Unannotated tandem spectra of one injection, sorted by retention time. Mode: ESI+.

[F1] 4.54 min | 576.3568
70.0669 83
86.0978 235
127.0872 65
155.0833 165
183.1519 237
211.1468 198
231.1728 385
232.1753 53
240.1606 52
283.1711 45
313.6978 72
317.2004 60
324.2337 51
331.1944 107
331.6976 46
342.2072 263
342.7096 122
356.2057 172
356.7072 71
390.7348 420
391.2350 205
391.7374 53
404.7318 999
405.2333 534
405.7360 137
410.2567 131
441.3102 69
447.2754 259
447.7783 161
461.2732 222
461.7761 146
462.2777 45
467.2768 93
517.8157 53
518.3192 59
564.3304 61

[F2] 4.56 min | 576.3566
70.0670 147
86.0981 307
127.0877 97
155.0833 227
183.1508 318
211.1470 183
231.1732 377
232.1759 53
240.1603 54
254.1546 61
283.1706 55
313.6959 93
317.1978 61
327.6937 45
331.1972 122
342.2074 345
342.7088 137
356.2046 153
356.7059 71
390.7339 499
391.2354 228
391.7375 56
393.2306 66
404.7315 999
405.2329 500
405.7346 105
410.2572 193
441.3116 55
447.2769 220
447.7794 146
461.2740 172
461.7765 110
467.2791 112
507.3120 49
517.8137 48
564.3297 71

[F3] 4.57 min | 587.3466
70.0656 42
127.0888 80
155.0843 122
183.1517 59
344.6823 82
392.1969 48
410.2614 64
449.7520 50
458.2679 64
458.7682 74
463.7519 39
481.2671 119
481.7661 60
529.3084 62
537.8105 264
538.3121 170
538.8133 95
579.3401 42
587.3500 999

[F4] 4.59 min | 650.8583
70.0675 64
133.0615 60
136.0777 71
155.0839 127
173.1315 203
174.1333 31
183.1521 149
201.1258 363
202.1293 59
213.0904 99
214.0946 35
217.1366 81
230.1161 999
231.1192 143
233.1347 37
235.1479 35
240.1739 55
245.1301 102
252.1378 110
255.1720 41
270.1300 35
298.1241 36
300.1958 284
301.1974 50
337.2274 311
338.2324 54
365.2249 207
366.2284 56
399.2073 67
408.1942 34
426.1836 55
463.2623 40
581.3525 49
594.3299 122
595.3353 49
609.3503 76

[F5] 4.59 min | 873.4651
120.0826 420
143.1196 606
171.1150 276
191.1208 209
219.1157 226
233.1312 999
261.1263 631
268.1685 229
279.1735 394
280.1772 137
350.2145 137
410.2459 140
444.7124 164
478.2724 165
483.7480 165
519.2716 157
613.8109 595
614.3116 480
649.3278 675
649.8310 596
650.3331 318
658.3551 138
658.8524 165
688.4097 179
698.8605 145
722.8645 133
723.3651 148
734.3816 330
734.8842 220
735.3829 196
788.4130 826
788.9127 834
789.4139 532
789.9152 210
808.4180 150
873.4660 522

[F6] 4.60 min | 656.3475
101.0718 208
130.0682 133
182.1191 46
187.0914 44
201.1282 39
229.1576 91
230.1122 74
230.1646 51
231.1757 66
270.1274 351
280.1118 69
297.1244 335
298.1232 428
299.1266 125
309.1230 77
315.1445 111
341.2181 42
398.1819 55
426.1814 999
427.1825 205
497.2585 48
525.2552 134

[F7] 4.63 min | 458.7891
70.0661 125
86.0983 71
110.0718 497
111.0765 39
138.0683 52
155.1213 50
183.1176 34
183.1496 79
200.1426 137
218.1337 39
223.1170 41
223.1600 155
228.1310 40
229.1574 982
230.1581 71
233.1434 220
234.1326 33
251.1521 261
252.1581 38
260.1563 34
261.1355 72
279.1456 88
321.2053 36
325.1942 42
330.1583 88
337.2053 49
346.2221 44
347.1855 454
348.1738 108
365.1971 999
366.2002 252
374.2197 89
376.2039 69
392.2332 50
433.2707 35
450.2849 46

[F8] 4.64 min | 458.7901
70.0672 139
86.0966 74
110.0729 671
111.0749 67
138.0663 75
155.1160 82
178.1325 43
183.1505 61
200.1428 127
202.1109 35
211.1484 51
223.1575 254
224.1623 33
229.1569 822
230.1632 133
233.1439 184
234.1274 37
251.1523 281
252.1567 39
261.1351 115
279.1499 54
306.1627 78
320.1775 65
330.1571 76
337.2016 50
346.2267 35
347.1889 384
348.1819 96
349.1890 38
365.1989 999
366.2016 224
374.2195 83
375.2330 42
376.2014 37
392.2368 86
450.2849 57

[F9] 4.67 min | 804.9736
86.0982 235
101.0726 266
130.0667 168
132.1038 150
159.0944 999
204.1163 152
228.1380 204
231.1729 208
242.1542 261
287.1530 184
298.1225 271
315.1488 730
327.2202 205
341.2232 181
355.7063 370
359.2356 189
412.2499 412
412.7480 163
414.2222 164
443.2131 186
468.7915 283
469.2927 198
532.8186 238
533.3173 288
545.3181 206
625.8602 417
626.3613 274
634.8783 147
689.8901 411
690.3923 431
690.8998 251
710.4021 507
711.4065 209
739.4252 437
739.9297 365
804.9699 253

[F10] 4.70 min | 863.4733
147.0779 128
201.1259 90
212.1066 23
227.1054 35
244.1322 999
245.1353 139
281.1283 26
299.1381 37
300.1956 110
301.1974 23
337.2282 52
365.2223 63
366.2266 26
463.2627 36
609.3474 43
610.3519 21
655.3478 40
656.3523 26
707.3840 22
776.4377 33

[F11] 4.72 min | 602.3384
70.0674 127
84.0449 75
86.0977 298
101.0726 236
120.0821 999
121.0853 100
132.1042 80
172.1115 112
183.1520 84
188.0931 81
191.1211 111
202.0940 133
233.1661 130
235.1001 124
245.1891 222
251.1242 75
255.1083 60
260.1624 63
261.1656 115
272.1361 185
293.1679 270
307.1637 151
307.6648 106
316.1806 74
339.2042 78
371.1946 453
371.6951 273
375.1898 66
403.1804 432
406.7116 282
407.2184 175
410.2464 84
500.2465 60
585.3235 181
586.3135 69

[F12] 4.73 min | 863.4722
70.0677 27
147.0788 117
155.0848 21
173.1292 26
201.1220 77
212.1077 23
241.1832 27
244.1322 999
245.1349 160
246.1369 22
261.1318 27
281.1288 23
299.1387 34
300.1961 119
301.2037 27
337.2311 58
365.2276 53
366.2242 23
394.2130 20
412.2270 37
463.2541 32
609.3495 32
655.3510 78
656.3337 21
708.3970 23
748.4362 28
776.4332 29
777.4305 22

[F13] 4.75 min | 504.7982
70.0661 32
72.0833 63
84.0450 33
86.0978 127
101.0719 77
119.0500 31
132.1035 93
136.0776 999
137.0811 91
183.1512 426
184.1544 52
211.1476 270
212.1513 47
228.1745 98
230.1553 39
231.1721 41
235.1470 39
242.1519 59
246.1296 29
247.1123 54
249.1627 313
250.1649 52
263.1410 23
264.1393 114
277.1593 75
292.1331 78
311.2143 34
339.2078 543
340.2119 135
341.2097 21
374.2123 65
391.2053 38
474.2798 60
475.2796 27
502.2724 180
503.2751 51

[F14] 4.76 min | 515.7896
86.0970 84
91.0533 34
101.0733 46
129.0693 32
132.1034 42
136.0773 999
137.0810 131
183.1534 237
211.1477 173
228.1765 71
230.1546 59
235.1429 69
242.1513 45
247.1069 53
249.1616 460
250.1678 51
264.1354 64
277.1571 86
292.1324 37
333.2004 34
339.2096 361
340.2086 70
378.2160 44
379.1997 40
433.2214 39
474.2819 62
496.2581 88
502.2716 81
503.2757 45

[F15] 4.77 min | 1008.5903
136.0777 51
183.1525 200
211.1480 174
228.1737 51
249.1666 87
264.1398 61
277.1597 151
292.1317 200
321.1977 49
339.2076 963
340.2109 219
374.1769 50
374.2111 160
391.1989 178
474.2805 99
487.2971 58
502.2725 493
503.2780 193
504.2855 80
522.2978 213
523.3005 60
601.3414 347
602.3468 183
615.3549 226
616.3695 68
665.3368 87
732.4368 999
733.4431 436
734.4507 141
764.4109 123
778.4238 235
779.4171 132
877.4910 309
878.4933 102
879.5023 54
1008.5852 620

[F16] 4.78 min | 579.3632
70.0676 60
86.0984 129
110.0730 241
120.0815 76
130.0515 562
138.0684 68
147.0781 829
148.0816 89
183.1518 180
187.1099 64
211.1476 297
223.1584 90
243.1381 64
251.1546 124
260.1632 388
261.1680 57
267.1516 162
288.1715 85
295.1473 169
308.2016 70
324.2349 79
347.1879 294
348.1690 86
365.1989 999
366.2018 250
392.2328 92
393.2396 216
393.7454 69
421.2875 63
450.2856 111
461.2880 81
470.3048 77
478.2837 669
479.2867 187
575.3406 95
576.3437 53

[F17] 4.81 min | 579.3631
110.0746 343
130.0520 720
147.0782 596
184.0776 476
211.1475 210
251.1545 231
260.1460 251
347.1871 195
365.1957 999
393.2441 279
421.2865 212
478.2892 446

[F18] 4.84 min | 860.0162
86.0992 147
169.1359 452
183.1519 144
197.1313 316
211.1487 245
213.0912 205
230.1174 440
231.1743 408
240.1026 343
241.0921 143
258.1139 767
310.2188 196
338.1391 186
341.1887 188
355.1642 166
367.2416 128
409.2162 202
436.2230 129
437.2056 305
441.3127 195
454.2371 259
510.8091 126
550.2988 171
559.3339 158
567.3231 180
615.8808 278
616.3774 191
730.9609 483
731.4650 330
731.9647 165
744.9357 171
800.9700 179
850.5147 514
851.0092 373
851.5104 259
860.0167 999

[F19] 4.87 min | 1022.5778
231.1726 174
280.1222 146
324.2327 110
342.1515 131
360.1980 252
370.1443 276
372.1612 172
382.1461 179
400.1514 366
418.1645 114
441.3156 391
442.3181 125
499.1880 428
511.1891 151
529.2020 589
530.1996 185
547.2099 210
565.2259 106
730.9613 150
731.4633 129
880.4788 114
936.5205 151
937.0182 121
980.0551 273
980.5538 335
981.0534 187
986.5369 136
995.0580 755
995.5609 999
996.0606 484
996.5594 271
1005.0617 108
1013.0691 216
1013.5699 267
1014.0756 128
1022.5742 322

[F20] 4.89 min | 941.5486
136.0775 375
169.1360 113
181.0999 241
183.1521 67
197.1312 129
211.1472 125
231.1743 176
258.1118 102
264.1386 85
275.1073 114
292.1336 788
293.1366 114
310.2172 89
324.2327 82
421.1781 607
422.1810 143
441.3141 253
442.3152 68
518.2307 76
615.8790 105
616.3821 73
617.3033 137
672.4243 64
730.3874 183
730.9631 212
731.3887 72
731.4650 162
731.9672 81
787.4120 79
795.4877 70
825.9648 171
826.4665 151
826.9686 85
882.5071 139
883.0110 130
941.5493 999

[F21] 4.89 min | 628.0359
70.0667 80
86.0978 261
118.0881 113
136.0777 999
169.1367 248
181.0650 48
181.0995 506
183.1515 137
197.1320 206
211.1490 99
227.1055 48
230.1156 71
231.1742 366
232.1734 67
258.1103 122
264.1396 66
275.1046 173
276.1077 47
292.1336 801
293.1353 116
310.2161 81
338.1412 59
367.2447 47
404.1540 57
421.1782 416
422.1820 92
496.8165 48
510.8130 118
511.3092 55
598.8358 61
617.3040 102
618.3073 49
625.0498 52
626.3796 46

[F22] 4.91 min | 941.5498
136.0776 540
169.1354 166
181.1001 360
183.1513 115
197.1311 234
211.1461 183
231.1745 258
258.1128 121
264.1358 102
275.1074 160
292.1334 999
293.1349 146
310.2175 112
324.2336 115
326.1789 89
341.1896 79
421.1789 740
422.1820 151
441.3136 333
442.3167 79
559.3379 85
615.8786 105
616.3832 79
617.3038 141
730.3865 184
730.9642 185
731.3884 106
731.4655 170
787.4099 95
795.4833 86
825.9667 158
826.4674 147
826.9700 89
882.5027 132
883.0138 89
941.5484 837

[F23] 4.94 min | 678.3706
70.0675 115
72.0826 67
120.0834 164
166.0889 277
199.1105 400
201.1273 52
217.1360 132
227.1055 999
228.1077 154
245.1333 116
259.1590 46
265.1579 240
298.1778 116
311.1844 61
326.1750 378
327.1794 66
359.7055 145
360.2112 90
423.2552 49
433.2439 64
434.2213 49
451.2524 77
471.2312 83
481.7694 67
491.2576 333
492.2613 116
522.3281 116
533.2957 56
546.2940 91
550.3227 186
551.3247 100
593.3655 195
594.3659 63
621.3598 670
622.3624 297
623.3663 56

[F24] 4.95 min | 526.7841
70.0664 129
72.0830 80
120.0824 999
121.0869 123
131.0502 42
141.1044 72
166.0890 496
167.0911 57
169.1003 190
183.1170 52
199.1097 232
201.1254 62
217.1375 493
218.1381 108
219.1529 389
220.1574 106
227.1052 577
228.1081 68
245.1318 368
246.1349 62
247.1474 333
265.1571 139
288.1776 70
296.1601 42
297.1622 47
298.1567 65
316.1707 152
317.1767 70
318.1898 121
326.1775 152
374.1757 95
415.2389 109
471.2293 247
472.2336 96
473.2459 44
491.2620 58

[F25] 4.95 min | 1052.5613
120.0827 48
217.1364 124
219.1517 57
227.1062 243
245.1289 130
247.1472 92
265.1562 49
288.1739 43
298.1810 40
316.1703 86
318.1855 94
326.1754 308
327.1777 64
415.2410 67
471.2312 157
472.2340 48
473.2432 80
491.2571 999
492.2601 276
493.2640 49
534.3151 97
562.3089 185
563.3132 73
570.3014 166
571.3004 59
638.3274 61
641.3373 44
735.3807 849
736.3838 380
737.3889 87
788.4105 77
806.4172 214
807.4216 124
887.4814 163
888.4858 94
1052.5588 663

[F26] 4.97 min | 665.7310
70.0674 207
84.0462 109
86.0981 701
101.0723 398
118.0880 159
136.0780 999
137.0817 94
169.1358 388
181.1003 153
183.1522 274
197.1317 322
211.1468 255
212.1072 113
230.1178 373
231.1730 756
232.1760 120
240.1018 149
241.0868 141
249.1633 940
250.1644 194
258.1123 768
277.1591 492
292.1339 321
310.2172 143
338.1409 100
405.2192 740
406.2227 151
421.1770 214
506.2671 110
510.8094 144
534.2628 390
535.2661 175
559.3356 98
615.8765 105
622.0353 387
655.3792 104

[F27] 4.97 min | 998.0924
101.0729 104
136.0777 114
169.1361 61
183.1519 62
197.1307 78
211.1468 118
230.1174 78
231.1731 106
249.1636 228
258.1120 329
277.1591 175
292.1350 109
324.2315 70
405.2196 498
406.2223 124
421.1781 127
441.3137 254
442.3163 75
506.2686 110
534.2636 515
535.2664 128
615.8815 61
730.3866 127
730.9627 147
731.3911 64
731.4650 113
731.9658 70
843.4717 158
844.4783 78
882.5078 133
883.0096 151
883.5140 83
939.0506 102
939.5518 111
940.0537 63
998.0925 999

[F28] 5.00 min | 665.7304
70.0684 74
84.0443 37
86.0985 325
101.0709 119
136.0781 473
169.1366 155
181.1013 81
183.1528 118
197.1301 155
211.1470 68
230.1218 102
231.1741 262
240.1021 65
241.0841 72
249.1637 326
250.1646 70
258.1117 241
277.1566 123
292.1345 89
351.2180 65
367.2403 41
404.1567 53
405.2201 233
406.2384 56
410.2596 45
421.1785 100
422.2501 51
441.3055 36
510.7980 43
534.2623 134
535.2579 53
615.8880 49
622.0367 999
623.0435 187
631.3188 46
654.3885 50

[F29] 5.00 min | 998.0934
101.0726 282
136.0792 156
183.1528 142
203.1067 115
211.1467 327
230.1168 152
231.1029 179
231.1750 220
249.1640 304
258.1118 690
277.1597 287
278.1637 123
292.1368 194
314.1758 370
324.2369 200
341.1906 109
355.1662 115
405.2205 715
406.2221 186
421.1785 192
441.3126 384
442.3141 115
534.2639 803
535.2668 252
730.3802 174
730.9634 199
731.4710 118
742.4619 119
843.4803 319
844.4795 116
882.5045 180
883.0109 173
883.5128 124
939.0563 161
939.5560 146
998.0891 999

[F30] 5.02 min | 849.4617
70.0686 39
86.0946 30
110.0747 79
120.0831 193
147.0793 69
159.0964 32
195.1118 40
200.1382 38
211.1483 61
223.1590 34
244.1325 523
245.1310 37
251.1510 70
278.1526 44
279.1510 36
296.1662 112
323.1782 33
341.1859 999
342.1916 195
343.1926 28
347.1881 77
365.1994 337
366.1997 110
367.2416 32
377.2257 35
393.2472 39
395.2336 75
450.2869 41
461.2544 32
478.2843 183
479.2891 41
488.2668 30
526.2762 65
673.3533 33
724.3964 30
794.4355 39

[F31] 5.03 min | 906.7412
120.0830 119
121.0862 40
147.0786 55
195.1130 48
244.1321 340
245.1186 128
251.1541 74
263.1376 56
278.1516 71
296.1649 55
296.2006 54
314.1771 36
341.1113 37
341.1877 999
342.1908 117
343.1622 37
343.1966 67
367.2434 38
395.2309 68
396.2389 34
452.2904 33
455.2652 32
488.2668 40
526.2697 35
565.3090 45
583.3290 66
593.3176 78
594.3212 36
638.3713 46
640.3752 39
673.4015 54
706.3903 72
870.8082 40

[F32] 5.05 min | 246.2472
88.0773 95
106.0891 58
202.2211 81
228.2342 204
229.2380 37
246.2473 999

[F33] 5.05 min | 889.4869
86.0976 37
101.0732 32
110.0727 45
126.0557 35
159.0968 54
173.1311 795
174.1337 59
183.1499 47
187.1477 142
197.1338 31
201.1263 260
211.1449 57
215.1445 108
217.0832 34
217.1196 232
218.1272 36
223.1592 36
251.1569 60
266.1310 32
284.1646 142
285.1659 37
302.1751 249
314.1758 999
315.1794 212
341.1877 58
342.1939 40
363.1804 48
369.2548 43
387.2677 39
397.2534 119
415.2627 37
431.2226 34
498.3023 33
524.3229 41
884.9877 36
885.2321 35

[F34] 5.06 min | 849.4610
86.0982 30
104.0568 46
120.0814 123
147.0787 65
167.1194 47
195.1237 68
200.1440 32
213.1269 31
235.1255 34
244.1338 455
245.1325 62
251.1556 78
268.1666 39
278.1519 36
296.1681 65
324.1591 32
341.1876 999
342.1920 166
347.1808 48
351.2150 33
365.1997 280
366.2013 117
367.2472 52
377.2262 43
395.2277 45
396.2404 54
461.2716 32
478.2856 230
479.2870 59
526.2737 66
673.3443 35
688.4175 58
724.7269 43
794.7860 45
795.0963 36
795.4407 37

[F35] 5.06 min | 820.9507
120.0841 233
147.0810 114
166.0609 113
195.1160 57
211.1481 83
223.1595 101
234.1250 69
244.1324 455
245.1370 74
251.1547 607
278.1572 75
296.1586 94
341.1880 999
342.1924 228
364.2392 333
367.2359 67
395.2371 77
488.2574 106
498.2874 57
526.2747 89
574.3867 62
728.8871 54
741.9576 53

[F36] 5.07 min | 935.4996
120.0812 110
136.0778 69
147.0809 69
197.1132 53
227.1035 52
244.1321 383
245.1378 83
251.1535 62
278.1512 106
296.1539 89
341.1881 999
342.1896 314
395.2360 105
440.2597 51
458.1967 54
467.2835 58
478.2831 70
488.2545 56
526.2794 78
673.3472 74
708.3261 80
821.4338 57

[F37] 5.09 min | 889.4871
86.0983 70
110.0717 86
136.0758 63
173.1312 849
183.1528 99
187.1496 277
188.1501 43
197.1311 65
201.0970 51
201.1274 540
202.1255 42
211.1470 42
215.1445 96
217.1207 327
223.1553 60
229.1584 97
251.1528 124
284.1675 203
298.1797 64
302.1754 249
303.1852 62
314.1766 999
315.1767 198
316.1771 49
341.1911 55
363.1898 53
369.2588 68
397.2521 80
398.2576 53
415.2608 47
708.3563 50
841.4562 58
884.9748 55

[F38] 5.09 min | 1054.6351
136.0777 281
199.1831 202
211.1470 160
227.1795 395
231.1734 91
258.1128 161
292.1320 456
324.2338 98
341.1889 86
390.2441 183
405.2198 115
407.2725 125
421.1780 369
428.2233 76
441.3149 394
442.3169 89
518.3062 210
519.3045 91
534.2665 164
619.3547 124
630.3254 69
647.3499 688
648.3516 235
730.9618 122
731.4658 83
843.4653 117
882.5062 74
939.0485 126
939.5542 141
940.0545 73
941.0416 75
956.5600 138
957.5622 88
995.6020 83
996.0997 90
1054.6342 999

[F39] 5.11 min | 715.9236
86.0964 94
110.0734 147
159.0950 187
183.1539 201
188.0721 510
188.1054 95
198.0922 125
205.0997 559
206.1042 101
211.1482 279
216.1008 212
242.1514 262
251.1542 165
292.1343 799
293.1389 133
324.2344 127
347.1907 218
365.2003 999
366.1997 265
393.2421 512
393.7469 170
402.1837 239
403.1713 115
420.1948 159
449.7880 125
450.2888 121
452.2953 186
478.2839 846
479.2858 221
506.3297 111
506.8341 114
570.8584 103
575.3335 93
614.3818 98
688.4250 638
689.4246 411

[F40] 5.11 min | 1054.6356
136.0783 556
157.1339 149
181.1010 179
185.1357 153
199.1842 294
211.1471 182
227.1805 402
231.1714 150
244.0978 175
258.1133 255
292.1324 791
299.1770 280
341.1855 371
390.2436 377
405.2193 236
406.2215 150
407.2702 189
421.1766 428
428.2170 452
441.3122 475
518.3030 287
530.3480 155
534.2646 406
647.3488 751
648.3625 334
649.3525 169
843.4669 167
907.4940 146
928.5097 245
929.5312 172
939.0512 202
939.5604 226
940.0588 159
956.5570 225
996.0996 157
1054.6338 999

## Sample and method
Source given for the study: food fermentation metagenome
Mass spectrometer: maXis
Preparation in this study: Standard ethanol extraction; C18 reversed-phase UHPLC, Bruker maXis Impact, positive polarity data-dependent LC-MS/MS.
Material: Yogurt_fruit_variety_whole_milk
Extract: ethanol
Method: maXis Impact, C18 RP-UHPLC, positive mode LC-MS/MS
Food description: strawberry greek yogurt
Dose: 12 uL injection
Dataset: GFOP - Food - Plate4 fermented
Accession: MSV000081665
